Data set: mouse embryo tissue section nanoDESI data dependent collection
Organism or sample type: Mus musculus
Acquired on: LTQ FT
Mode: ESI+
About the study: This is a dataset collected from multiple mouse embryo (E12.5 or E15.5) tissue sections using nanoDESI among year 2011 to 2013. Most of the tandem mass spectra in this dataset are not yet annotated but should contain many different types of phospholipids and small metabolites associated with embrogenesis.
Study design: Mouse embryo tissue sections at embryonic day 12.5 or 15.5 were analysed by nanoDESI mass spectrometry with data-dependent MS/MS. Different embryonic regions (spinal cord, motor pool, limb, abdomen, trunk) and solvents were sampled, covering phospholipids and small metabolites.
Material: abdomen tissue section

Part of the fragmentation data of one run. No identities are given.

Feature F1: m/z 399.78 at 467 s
207.954 (919)
287.146 (924)
288.174 (447)
299.225 (597)
331.160 (492)
341.141 (812)
355.257 (641)
367.271 (732)
381.233 (999)
382.170 (736)

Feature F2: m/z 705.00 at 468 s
261.123 (204)
342.322 (367)
580.102 (436)
645.392 (999)
646.326 (328)
659.157 (224)
671.376 (206)
672.314 (324)
673.550 (213)
685.583 (215)

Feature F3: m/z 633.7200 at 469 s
283.283 (391)
513.509 (369)
520.202 (404)
565.447 (509)
572.494 (493)
573.392 (999)
574.585 (672)
601.405 (578)
615.384 (664)
617.381 (682)

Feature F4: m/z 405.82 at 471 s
214.134 (263)
293.246 (429)
305.296 (268)
317.190 (238)
345.112 (302)
347.223 (999)
348.176 (290)
373.261 (551)
387.338 (618)
388.293 (394)

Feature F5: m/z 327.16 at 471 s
186.106 (59)
213.982 (357)
215.047 (74)
252.166 (118)
280.204 (97)
283.293 (59)
291.043 (63)
294.124 (999)
295.199 (91)
309.175 (160)

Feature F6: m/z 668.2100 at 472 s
305.215 (305)
385.277 (999)
389.251 (114)
556.066 (108)
582.934 (111)
621.944 (112)
635.219 (134)
641.311 (168)
649.703 (161)
650.820 (152)

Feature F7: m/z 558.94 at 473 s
320.335 (313)
387.219 (999)
388.246 (207)
433.270 (234)
512.250 (344)
513.278 (171)
530.336 (740)
531.343 (211)
540.383 (170)
541.319 (180)

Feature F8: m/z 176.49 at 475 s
81.034 (255)
107.988 (184)
119.960 (181)
130.064 (181)
133.902 (659)
143.966 (142)
147.134 (130)
148.859 (344)
158.904 (640)
159.873 (999)

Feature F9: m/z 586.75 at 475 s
283.355 (614)
501.273 (549)
527.298 (528)
529.578 (859)
540.619 (543)
553.533 (699)
555.559 (499)
567.518 (644)
568.512 (830)
569.574 (999)

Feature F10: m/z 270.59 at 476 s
134.076 (201)
134.955 (999)
164.798 (208)
167.960 (162)
168.874 (147)
202.851 (301)
212.993 (185)
227.193 (147)
238.130 (243)
252.106 (258)

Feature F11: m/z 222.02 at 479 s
149.075 (101)
163.005 (999)
164.029 (162)
165.016 (163)
176.052 (174)
178.048 (155)
193.079 (237)
195.204 (144)
203.237 (291)
204.147 (307)

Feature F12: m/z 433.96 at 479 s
150.896 (138)
262.121 (171)
308.321 (101)
359.155 (219)
365.304 (166)
375.346 (126)
387.241 (216)
405.194 (999)
406.209 (234)
415.213 (141)

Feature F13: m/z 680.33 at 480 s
533.155 (121)
567.023 (139)
568.070 (123)
576.295 (145)
611.995 (117)
647.474 (273)
648.488 (123)
652.315 (999)
653.348 (285)
661.577 (173)

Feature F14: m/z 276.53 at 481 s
150.011 (419)
150.978 (205)
164.136 (346)
165.013 (999)
201.170 (401)
217.064 (574)
219.084 (562)
235.284 (275)
245.204 (702)
259.141 (319)

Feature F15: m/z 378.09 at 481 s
186.020 (392)
230.054 (617)
315.963 (999)
317.124 (384)
318.043 (230)
319.218 (758)
333.190 (237)
345.378 (378)
359.158 (702)
360.178 (280)

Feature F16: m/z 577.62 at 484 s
465.114 (248)
502.233 (310)
517.258 (330)
518.249 (255)
519.255 (267)
533.129 (654)
544.284 (999)
545.397 (436)
558.694 (301)
559.433 (687)

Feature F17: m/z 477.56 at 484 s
170.042 (360)
305.279 (309)
352.164 (575)
365.148 (614)
373.161 (555)
403.142 (999)
419.277 (436)
445.385 (398)
449.206 (959)
459.432 (639)

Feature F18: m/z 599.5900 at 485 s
409.174 (256)
435.192 (573)
436.268 (991)
437.262 (226)
535.266 (236)
539.234 (327)
541.218 (353)
552.320 (511)
580.528 (377)
581.259 (999)

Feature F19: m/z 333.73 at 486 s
136.057 (87)
185.959 (186)
208.088 (137)
261.058 (999)
271.911 (263)
275.104 (111)
290.140 (86)
305.225 (137)
315.146 (117)
316.163 (81)

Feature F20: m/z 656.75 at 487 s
373.337 (821)
544.224 (613)
545.126 (778)
589.036 (681)
597.372 (706)
598.447 (578)
611.063 (676)
623.094 (599)
634.650 (572)
638.549 (999)

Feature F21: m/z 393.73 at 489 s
125.988 (123)
268.233 (52)
281.177 (108)
281.943 (135)
290.280 (999)
333.306 (55)
335.367 (908)
336.379 (106)
361.317 (53)
375.236 (140)

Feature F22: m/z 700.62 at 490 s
283.323 (220)
451.343 (186)
627.304 (452)
640.344 (299)
641.445 (999)
642.459 (267)
643.580 (179)
655.567 (247)
669.315 (734)
683.416 (412)

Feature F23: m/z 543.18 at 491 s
326.897 (54)
416.981 (76)
419.197 (72)
440.168 (147)
470.269 (341)
472.446 (52)
483.296 (66)
516.213 (999)
517.253 (145)
525.474 (55)

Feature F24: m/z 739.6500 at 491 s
557.499 (164)
626.125 (220)
627.297 (241)
679.429 (327)
680.509 (381)
681.470 (999)
697.510 (216)
706.559 (217)
707.690 (200)
721.364 (266)

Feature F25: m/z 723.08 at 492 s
389.368 (170)
661.492 (179)
662.328 (999)
663.423 (663)
664.509 (180)
689.547 (366)
690.592 (219)
693.664 (157)
694.629 (163)
721.449 (188)

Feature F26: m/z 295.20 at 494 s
122.992 (26)
220.060 (999)
221.124 (128)
235.235 (24)
237.076 (29)
262.076 (113)
263.223 (113)
266.194 (414)
276.119 (28)
277.333 (49)

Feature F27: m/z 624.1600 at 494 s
477.502 (273)
498.161 (318)
499.316 (621)
549.288 (324)
564.892 (658)
579.456 (266)
591.391 (999)
595.231 (524)
604.841 (253)
605.659 (525)

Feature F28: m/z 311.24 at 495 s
137.161 (69)
148.994 (65)
237.223 (93)
238.074 (68)
251.155 (113)
253.212 (197)
264.105 (105)
279.329 (115)
294.155 (999)
295.223 (70)

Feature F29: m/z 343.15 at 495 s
180.102 (60)
185.081 (84)
240.247 (999)
268.010 (126)
296.076 (48)
297.173 (43)
310.099 (902)
311.147 (164)
324.224 (39)
325.231 (119)

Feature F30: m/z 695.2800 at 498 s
305.212 (230)
311.338 (225)
413.300 (999)
616.227 (235)
635.311 (177)
636.332 (141)
661.570 (132)
663.379 (131)
675.368 (134)
693.687 (153)

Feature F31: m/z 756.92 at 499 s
551.571 (46)
572.486 (57)
573.483 (197)
695.498 (28)
696.410 (275)
697.448 (999)
698.429 (57)
724.559 (18)
738.014 (21)
739.677 (24)

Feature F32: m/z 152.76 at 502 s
57.931 (672)
82.923 (337)
88.960 (571)
92.972 (305)
95.103 (871)
98.021 (545)
106.115 (390)
124.089 (704)
125.043 (999)
134.081 (616)

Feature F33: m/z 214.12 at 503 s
110.996 (255)
150.944 (272)
158.015 (169)
177.167 (132)
181.115 (313)
182.162 (131)
183.118 (999)
185.063 (188)
195.159 (285)
196.171 (373)

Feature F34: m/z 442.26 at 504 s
135.020 (899)
315.198 (999)
316.209 (295)
329.181 (325)
381.417 (222)
383.225 (300)
399.294 (245)
409.214 (364)
423.277 (409)
424.320 (431)

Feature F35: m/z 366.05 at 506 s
126.029 (216)
183.147 (108)
185.026 (244)
203.094 (356)
262.202 (999)
263.287 (164)
305.126 (96)
307.256 (924)
308.313 (133)
347.307 (156)

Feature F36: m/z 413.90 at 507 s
134.947 (48)
171.030 (78)
189.047 (109)
295.230 (38)
301.202 (999)
302.211 (160)
345.170 (26)
365.226 (54)
381.345 (22)
397.354 (47)

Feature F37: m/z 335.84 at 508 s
188.109 (194)
220.773 (167)
267.025 (201)
275.135 (154)
277.165 (999)
291.235 (201)
303.339 (215)
305.212 (569)
307.137 (249)
317.188 (426)

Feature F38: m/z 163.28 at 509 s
62.895 (76)
84.902 (125)
102.076 (404)
102.961 (999)
116.045 (74)
119.951 (190)
121.003 (343)
134.005 (79)
134.941 (65)
145.114 (143)

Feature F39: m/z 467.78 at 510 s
355.137 (873)
356.041 (514)
407.392 (361)
408.332 (460)
409.285 (773)
422.252 (486)
434.447 (738)
435.283 (504)
448.219 (416)
449.234 (999)

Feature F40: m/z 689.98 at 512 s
283.178 (178)
388.385 (176)
393.387 (180)
405.139 (175)
527.300 (245)
576.609 (237)
629.359 (999)
630.483 (397)
631.419 (606)
671.151 (242)

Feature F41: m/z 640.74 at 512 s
357.215 (999)
358.127 (239)
389.349 (177)
515.193 (171)
581.341 (152)
595.275 (188)
608.352 (163)
609.336 (214)
611.529 (197)
622.607 (210)

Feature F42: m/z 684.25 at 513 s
311.311 (680)
437.205 (716)
465.571 (746)
511.672 (540)
615.113 (824)
623.387 (678)
648.538 (608)
651.982 (592)
665.484 (999)
667.370 (696)

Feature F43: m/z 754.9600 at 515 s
570.719 (68)
571.599 (294)
572.630 (85)
668.894 (83)
693.886 (98)
694.737 (252)
695.476 (999)
696.467 (600)
721.518 (64)
735.454 (86)

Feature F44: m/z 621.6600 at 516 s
560.448 (267)
561.378 (772)
562.419 (385)
563.396 (513)
576.429 (383)
588.359 (327)
589.388 (387)
592.309 (334)
602.373 (270)
603.319 (999)

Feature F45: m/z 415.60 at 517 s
170.912 (73)
188.892 (83)
295.122 (74)
301.217 (499)
302.162 (999)
303.185 (96)
357.181 (103)
365.204 (49)
383.317 (52)
396.972 (217)

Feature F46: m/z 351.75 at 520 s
223.082 (186)
237.162 (162)
260.920 (379)
274.970 (211)
291.163 (346)
293.181 (999)
294.152 (167)
319.275 (556)
333.241 (900)
334.186 (264)

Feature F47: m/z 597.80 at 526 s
277.050 (357)
346.105 (221)
409.364 (239)
435.295 (999)
436.336 (332)
453.255 (195)
509.310 (175)
550.069 (153)
552.318 (150)
580.184 (184)

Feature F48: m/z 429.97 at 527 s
148.010 (10)
180.078 (16)
305.224 (110)
326.138 (155)
327.299 (20)
340.250 (35)
358.126 (61)
397.126 (12)
402.179 (999)
403.254 (149)

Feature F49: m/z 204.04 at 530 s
59.990 (89)
85.031 (999)
120.900 (252)
134.943 (782)
144.975 (661)
145.959 (88)
159.068 (130)
171.046 (177)
186.021 (91)
187.016 (93)

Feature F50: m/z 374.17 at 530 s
249.245 (512)
250.172 (498)
261.148 (471)
284.334 (671)
313.262 (707)
315.155 (507)
316.209 (779)
341.411 (629)
355.197 (588)
356.275 (999)

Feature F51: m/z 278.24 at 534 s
134.897 (735)
165.872 (469)
201.150 (999)
219.084 (437)
221.058 (570)
233.093 (446)
235.253 (552)
245.128 (739)
247.129 (410)
261.196 (732)

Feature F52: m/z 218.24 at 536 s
76.880 (406)
141.015 (999)
145.925 (374)
156.808 (247)
158.895 (489)
160.169 (403)
161.094 (314)
173.071 (246)
189.132 (408)
201.126 (595)

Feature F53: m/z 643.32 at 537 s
507.105 (604)
525.958 (646)
531.075 (615)
574.180 (999)
575.172 (902)
584.175 (666)
585.317 (686)
596.726 (836)
607.344 (749)
625.510 (991)

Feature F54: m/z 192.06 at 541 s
118.915 (27)
123.956 (21)
132.137 (20)
133.095 (14)
133.986 (22)
145.122 (13)
147.019 (13)
172.965 (563)
174.008 (999)
175.017 (310)

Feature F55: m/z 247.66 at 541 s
134.943 (760)
148.055 (999)
150.011 (162)
165.009 (451)
175.167 (343)
186.926 (160)
205.218 (160)
219.088 (387)
220.084 (180)
229.085 (122)

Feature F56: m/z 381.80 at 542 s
142.003 (163)
190.978 (999)
214.106 (157)
268.773 (139)
278.243 (174)
321.183 (186)
322.187 (378)
323.168 (788)
363.257 (594)
364.165 (315)

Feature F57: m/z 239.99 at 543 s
109.042 (117)
133.066 (226)
151.086 (113)
181.024 (113)
183.237 (125)
194.059 (251)
207.100 (161)
212.258 (97)
221.238 (999)
222.135 (275)

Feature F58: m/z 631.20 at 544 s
518.193 (549)
519.131 (648)
562.014 (726)
571.566 (704)
572.326 (545)
573.941 (535)
599.314 (682)
612.812 (699)
613.663 (999)
614.704 (489)

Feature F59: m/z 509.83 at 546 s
363.066 (527)
382.151 (849)
441.133 (518)
449.130 (773)
450.242 (566)
451.225 (485)
476.467 (525)
477.310 (498)
491.537 (999)
492.494 (551)

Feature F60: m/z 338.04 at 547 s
189.171 (178)
191.037 (390)
247.125 (301)
249.232 (210)
275.124 (202)
277.188 (193)
279.197 (999)
293.238 (143)
305.158 (361)
319.194 (584)

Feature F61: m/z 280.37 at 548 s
137.053 (202)
190.097 (203)
208.158 (228)
221.117 (425)
234.215 (465)
235.128 (215)
236.208 (792)
237.289 (197)
262.213 (300)
265.081 (999)

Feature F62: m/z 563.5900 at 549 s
415.194 (288)
450.100 (486)
451.133 (397)
487.262 (321)
503.238 (511)
505.428 (756)
530.307 (999)
531.318 (303)
544.379 (640)
545.317 (729)

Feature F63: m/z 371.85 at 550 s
223.964 (288)
238.180 (257)
259.060 (183)
310.053 (194)
311.143 (215)
325.205 (324)
327.280 (233)
339.213 (999)
353.155 (463)
354.240 (389)

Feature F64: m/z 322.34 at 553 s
148.046 (696)
194.224 (355)
205.008 (403)
214.168 (302)
253.783 (329)
272.109 (432)
278.225 (245)
287.087 (999)
289.231 (869)
294.264 (866)

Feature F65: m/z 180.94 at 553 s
100.985 (999)
101.936 (222)
103.006 (511)
121.116 (249)
122.957 (855)
136.971 (180)
145.132 (257)
149.167 (732)
151.986 (275)
153.043 (171)

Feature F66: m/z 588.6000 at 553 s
305.199 (990)
306.209 (528)
476.204 (430)
519.377 (471)
520.264 (616)
529.345 (999)
560.627 (447)
569.546 (877)
570.500 (583)
571.358 (702)

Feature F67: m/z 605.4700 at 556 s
326.051 (723)
437.258 (662)
492.363 (999)
493.262 (658)
536.174 (896)
537.132 (782)
545.307 (650)
576.379 (617)
586.479 (767)
587.339 (736)

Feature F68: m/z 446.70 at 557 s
305.271 (609)
333.262 (522)
344.328 (547)
387.318 (685)
389.455 (999)
397.178 (629)
411.203 (603)
415.359 (554)
427.417 (637)
429.238 (856)

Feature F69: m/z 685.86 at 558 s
311.242 (542)
423.687 (417)
429.106 (999)
549.375 (328)
573.270 (559)
574.392 (378)
616.742 (545)
618.222 (480)
640.193 (348)
671.793 (364)

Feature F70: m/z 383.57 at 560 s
190.973 (36)
293.141 (60)
305.209 (70)
321.090 (649)
324.378 (72)
327.185 (48)
349.045 (999)
365.147 (37)
366.194 (94)
367.104 (201)

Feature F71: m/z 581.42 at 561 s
217.127 (130)
261.124 (999)
262.184 (117)
330.088 (384)
331.140 (75)
342.195 (517)
455.092 (209)
456.333 (80)
534.250 (422)
535.264 (124)

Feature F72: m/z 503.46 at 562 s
361.260 (337)
391.142 (558)
392.135 (309)
405.219 (326)
443.212 (380)
445.365 (606)
471.274 (302)
484.227 (412)
485.295 (999)
486.237 (532)

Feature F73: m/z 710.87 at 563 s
405.225 (671)
597.069 (839)
598.168 (712)
599.150 (743)
651.367 (781)
664.331 (700)
677.455 (999)
679.383 (730)
692.320 (798)
693.452 (822)

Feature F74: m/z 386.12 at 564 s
273.141 (217)
287.154 (398)
322.098 (499)
323.117 (158)
350.097 (999)
351.137 (223)
358.205 (177)
367.126 (238)
368.060 (303)
369.092 (650)

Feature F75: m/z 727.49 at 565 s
373.237 (92)
430.288 (69)
433.270 (75)
477.191 (66)
607.218 (83)
609.315 (79)
623.369 (215)
653.243 (402)
655.481 (119)
699.326 (999)

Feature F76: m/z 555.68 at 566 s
305.215 (58)
430.241 (42)
451.270 (127)
452.321 (25)
465.133 (26)
483.296 (47)
498.257 (22)
499.245 (33)
527.153 (999)
528.205 (255)

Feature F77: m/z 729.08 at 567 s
623.274 (386)
624.323 (259)
653.273 (338)
654.237 (470)
655.305 (230)
668.421 (244)
669.470 (368)
699.327 (999)
700.271 (966)
701.298 (251)

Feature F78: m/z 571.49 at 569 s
457.927 (314)
459.039 (327)
511.426 (339)
513.222 (342)
524.292 (413)
539.393 (364)
542.209 (581)
543.210 (999)
544.254 (562)
552.429 (342)

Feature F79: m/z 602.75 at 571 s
430.400 (195)
477.153 (270)
484.396 (225)
498.243 (448)
499.319 (204)
528.162 (903)
529.315 (258)
530.298 (223)
574.175 (999)
575.311 (387)

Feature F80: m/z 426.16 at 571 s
334.068 (63)
348.098 (35)
357.235 (28)
362.038 (254)
376.089 (122)
378.172 (163)
379.299 (42)
380.102 (129)
408.040 (999)
409.188 (131)

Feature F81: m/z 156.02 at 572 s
57.929 (77)
69.994 (35)
94.945 (32)
110.067 (356)
111.074 (37)
112.075 (54)
123.017 (37)
126.940 (999)
137.075 (65)
138.028 (171)

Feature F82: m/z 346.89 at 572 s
107.926 (63)
163.925 (999)
169.990 (59)
200.095 (278)
214.140 (49)
277.053 (101)
288.246 (130)
314.301 (50)
328.035 (72)
329.151 (172)

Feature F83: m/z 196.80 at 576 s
117.988 (217)
123.033 (578)
125.130 (211)
135.901 (311)
138.989 (518)
152.053 (989)
153.032 (198)
165.090 (379)
178.108 (202)
179.040 (999)

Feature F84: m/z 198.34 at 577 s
138.819 (999)
150.937 (306)
152.122 (341)
153.945 (457)
165.056 (237)
166.058 (289)
169.161 (245)
170.085 (482)
179.051 (267)
180.958 (268)

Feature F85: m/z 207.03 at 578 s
86.021 (41)
140.072 (246)
146.976 (999)
148.937 (27)
160.172 (30)
164.019 (18)
179.015 (201)
188.078 (24)
189.003 (20)
189.949 (143)

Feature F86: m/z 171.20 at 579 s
84.034 (159)
111.003 (222)
111.902 (264)
125.012 (68)
126.135 (146)
127.987 (75)
141.091 (68)
152.063 (999)
152.980 (365)
156.983 (139)

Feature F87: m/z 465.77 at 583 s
329.312 (541)
337.182 (388)
338.274 (447)
397.043 (912)
406.393 (687)
407.407 (789)
432.445 (418)
433.251 (472)
446.357 (830)
447.328 (999)

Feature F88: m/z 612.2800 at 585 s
305.281 (542)
329.212 (478)
330.213 (999)
355.099 (773)
356.203 (585)
499.119 (540)
542.923 (463)
553.290 (459)
594.305 (731)
595.400 (609)

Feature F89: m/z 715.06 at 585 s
311.368 (486)
602.358 (523)
603.293 (433)
654.235 (387)
655.540 (999)
657.634 (446)
669.119 (399)
695.279 (456)
696.483 (558)
697.494 (689)

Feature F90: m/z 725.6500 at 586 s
623.217 (401)
637.425 (555)
665.181 (615)
666.536 (826)
667.405 (619)
680.895 (388)
693.627 (540)
699.376 (999)
706.348 (478)
707.502 (438)

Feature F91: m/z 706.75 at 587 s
342.150 (999)
467.295 (411)
580.291 (959)
593.349 (529)
646.335 (442)
647.419 (544)
661.188 (472)
673.519 (563)
675.383 (420)
688.544 (412)

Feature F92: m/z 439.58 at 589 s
327.153 (269)
328.149 (181)
370.308 (282)
371.216 (450)
383.175 (829)
406.308 (238)
407.346 (999)
408.266 (277)
421.193 (361)
422.392 (216)

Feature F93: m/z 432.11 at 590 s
262.244 (118)
312.344 (111)
327.221 (97)
359.275 (137)
387.213 (86)
402.403 (115)
403.198 (999)
404.197 (143)
405.236 (446)
413.169 (101)

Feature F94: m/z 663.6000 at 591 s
357.211 (63)
370.315 (76)
413.302 (177)
551.365 (513)
552.380 (78)
606.785 (77)
607.426 (999)
635.271 (150)
636.417 (78)
647.341 (72)

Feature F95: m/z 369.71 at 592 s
257.053 (437)
301.283 (941)
309.352 (285)
310.170 (300)
311.124 (309)
327.107 (999)
336.703 (147)
337.342 (236)
351.232 (427)
352.092 (448)

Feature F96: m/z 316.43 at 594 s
134.851 (527)
164.898 (634)
170.014 (498)
187.169 (999)
241.300 (525)
255.043 (379)
271.239 (303)
283.185 (376)
296.993 (330)
299.251 (641)

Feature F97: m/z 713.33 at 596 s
311.318 (327)
430.130 (999)
601.213 (228)
645.005 (201)
652.842 (248)
653.563 (268)
655.522 (222)
679.645 (241)
695.608 (283)
696.608 (242)

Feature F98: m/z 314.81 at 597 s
135.007 (673)
187.091 (999)
202.993 (664)
213.163 (394)
246.985 (596)
253.973 (408)
256.210 (405)
284.127 (681)
296.240 (876)
297.135 (477)

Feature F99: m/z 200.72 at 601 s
62.904 (179)
95.011 (261)
107.986 (588)
120.984 (304)
122.009 (236)
126.005 (229)
159.014 (822)
169.122 (999)
173.050 (524)
184.076 (591)

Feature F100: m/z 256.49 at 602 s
160.839 (342)
188.044 (428)
195.145 (461)
196.103 (541)
197.111 (463)
199.066 (383)
209.218 (426)
225.172 (565)
238.061 (499)
239.166 (999)
